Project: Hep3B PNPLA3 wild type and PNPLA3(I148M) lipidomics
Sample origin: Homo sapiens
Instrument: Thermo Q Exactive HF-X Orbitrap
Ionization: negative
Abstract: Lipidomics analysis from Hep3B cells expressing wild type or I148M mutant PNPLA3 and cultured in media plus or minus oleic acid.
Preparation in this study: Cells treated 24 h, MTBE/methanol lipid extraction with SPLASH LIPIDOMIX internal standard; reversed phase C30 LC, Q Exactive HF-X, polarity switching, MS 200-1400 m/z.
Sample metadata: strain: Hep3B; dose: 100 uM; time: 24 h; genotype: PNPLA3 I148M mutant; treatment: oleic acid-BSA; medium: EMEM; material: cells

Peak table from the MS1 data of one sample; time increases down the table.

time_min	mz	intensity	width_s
22.78	248.972	3.4e5	23
22.78	513.452	1.1e5	182
22.81	248.941	4.2e4	12
22.90	248.886	6.3e4	11
22.94	249.031	6.6e4	31
22.94	742.922	4.6e4	98
22.97	248.972	3.2e5	32
23.00	529.472	4.6e4	11
23.03	248.891	3.8e4	5
23.05	812.586	4.7e4	26
23.11	860.590	2.0e5	31
23.11	732.625	5.7e4	125
23.13	795.588	4.6e4	14
23.13	542.486	4.3e4	55
23.14	843.593	1.4e5	31
23.16	525.471	5.5e4	40
23.17	710.650	1.4e5	154
23.19	726.645	2.9e5	191
23.19	1095.853	1.2e5	20
23.19	677.544	5.4e4	33
23.21	798.606	3.2e5	32
23.21	778.637	5.5e4	20
23.22	1018.840	4.1e4	15
23.24	681.615	6.7e4	7
23.24	686.592	3.7e4	67
23.27	861.592	7.3e4	26
23.27	770.574	5.7e4	41
23.27	687.485	3.7e4	23
23.28	840.621	5.2e4	21
23.28	795.634	4.2e4	20
23.28	845.597	3.8e4	29
23.30	621.475	4.1e4	91
23.31	485.420	1.2e5	185
23.31	758.650	5.1e4	117
23.31	1017.837	4.2e4	80
23.33	728.603	6.7e4	54
23.33	703.591	5.2e4	120
23.33	714.844	4.6e4	32
23.33	878.897	3.8e4	6
23.34	1011.871	1.1e5	149
23.34	286.027	9.0e4	18
23.34	672.859	8.2e4	7
23.34	214.392	8.1e4	12
23.34	497.458	4.4e4	27
23.34	775.791	4.4e4	8
23.34	465.431	4.3e4	30
23.36	509.494	3.1e5	149
23.36	551.541	1.8e5	11
23.36	241.996	1.6e5	6
23.36	607.603	8.4e4	33
23.36	604.871	7.7e4	15
23.36	242.994	5.7e4	10
23.36	486.997	5.2e4	7
23.36	664.670	5.0e4	6
23.36	569.495	4.8e4	15
23.36	636.638	4.7e4	7
23.36	845.870	4.6e4	11
23.36	469.426	4.5e4	10
23.36	297.059	4.0e4	19
23.36	469.913	3.9e4	25
23.36	782.831	3.9e4	32
23.38	453.431	3.6e5	148
23.38	467.447	3.3e5	150
23.38	439.415	3.3e5	148
23.38	495.478	3.1e5	92
23.38	425.400	2.7e5	126
23.38	537.525	2.5e5	33
23.38	523.509	2.1e5	118
23.38	743.595	2.0e5	172
23.38	565.556	1.7e5	18
23.38	483.442	1.1e5	33
23.38	621.619	1.0e5	11
23.38	498.153	1.0e5	6
23.38	249.034	8.8e4	12
23.38	559.440	8.8e4	14
23.38	511.473	6.7e4	32
23.38	296.893	6.5e4	7
23.38	329.233	6.2e4	34
23.38	677.682	5.9e4	10
23.38	541.464	5.9e4	18
23.38	295.951	5.6e4	8
23.38	359.071	4.9e4	13
23.38	804.827	4.5e4	16
23.38	627.539	4.2e4	17
23.38	401.925	4.2e4	19
23.38	650.654	4.1e4	32
23.38	693.653	4.0e4	25
23.38	595.568	4.0e4	15
23.38	274.088	3.9e4	9
23.38	280.898	3.7e4	12
23.39	397.369	2.0e5	155
23.39	411.384	1.5e5	122
23.39	581.528	1.4e5	182
23.39	579.572	1.2e5	18
23.39	339.200	9.5e4	97
23.39	455.411	9.5e4	60
23.39	248.948	8.2e4	12
23.39	685.588	7.2e4	46
23.39	203.928	4.0e4	20
23.39	248.984	4.0e4	6
23.39	655.571	3.9e4	14
23.41	702.587	1.6e5	149
23.41	248.891	6.2e4	5
23.41	277.144	4.2e4	25
23.42	761.605	6.2e4	88
23.42	659.454	3.7e4	100
23.44	398.372	5.7e4	40
23.48	541.485	9.9e4	156
23.48	214.394	6.0e4	13
23.51	736.585	1.7e5	163
23.53	570.518	4.2e4	51
23.54	462.323	6.8e4	146
23.56	810.910	4.0e4	24
23.59	473.282	4.6e4	98
23.61	699.603	4.1e4	7
23.62	609.558	1.6e5	154
23.62	812.585	6.2e4	13
23.62	668.626	5.2e4	9
23.62	650.868	4.4e4	41
23.64	774.644	4.0e4	61
23.64	295.228	3.7e4	23
23.65	1017.837	5.7e4	43
23.65	782.611	4.1e4	17
23.73	1028.869	2.3e5	184
23.73	214.389	5.7e4	8
23.73	213.910	5.4e4	75
23.75	214.395	5.0e4	8
23.75	242.994	4.6e4	20
23.79	743.633	4.5e4	36
23.79	845.597	4.0e4	36
23.79	567.536	3.7e4	73
23.81	735.582	3.1e5	162
23.81	248.948	4.6e4	4
23.82	716.616	4.9e4	31
23.84	793.629	3.0e5	98
23.85	629.443	5.6e4	81
23.87	244.900	1.7e5	192
23.87	721.586	5.4e4	80
23.87	1079.858	4.1e4	18
23.90	1097.860	3.8e4	78
23.92	696.658	5.2e4	54
23.93	715.613	9.9e4	97
23.93	1044.856	3.8e4	52
23.95	1007.897	5.3e4	112
23.95	553.502	4.3e4	84
23.96	1013.877	3.8e4	12
23.98	637.590	5.1e4	161
23.99	1027.866	3.1e5	193
23.99	639.594	1.3e5	164
23.99	744.599	1.0e5	151
23.99	714.624	1.0e5	128
23.99	612.565	9.7e4	155
23.99	727.648	8.3e4	154
23.99	457.388	8.2e4	184
23.99	569.515	7.6e4	115
23.99	248.891	4.6e4	24
24.01	499.435	3.6e5	186
24.01	571.476	5.8e4	16
24.01	597.546	5.8e4	23
24.01	705.713	3.8e4	25
24.03	584.534	1.2e5	165
24.03	727.600	1.1e5	128
24.03	582.530	8.0e4	140
24.03	691.697	4.2e4	66
24.04	611.562	2.4e5	163
24.04	1012.874	7.8e4	120
24.04	214.393	7.5e4	42
24.04	249.032	6.7e4	27
24.04	429.357	3.9e4	30
24.05	701.584	3.1e5	179
24.05	709.646	2.8e5	173
24.05	686.508	4.2e4	12
24.07	369.337	5.7e4	42
24.07	248.948	5.5e4	15
24.07	248.885	4.8e4	16
24.07	330.036	4.0e4	27
24.10	713.537	5.4e4	71
24.10	693.652	3.8e4	51
24.13	658.477	4.4e4	57
24.18	719.586	1.3e5	100
24.18	529.472	5.0e4	28
24.19	599.508	4.8e4	60
24.19	1008.900	3.8e4	123
24.22	778.637	6.5e4	54
24.24	677.543	5.9e4	73
24.25	1029.872	9.8e4	162
24.25	383.353	6.1e4	53
24.27	763.604	1.2e5	99
24.27	861.592	1.1e5	96
24.28	667.625	1.1e5	158
24.28	513.433	5.0e4	27
24.28	1018.839	4.7e4	38
24.28	741.569	4.2e4	91
24.30	610.561	6.8e4	171
24.31	249.032	5.1e4	10
24.33	583.531	2.6e5	186
24.33	713.620	1.9e5	154
24.33	862.595	3.9e4	9
24.34	640.595	7.4e4	156
24.34	486.423	4.5e4	18
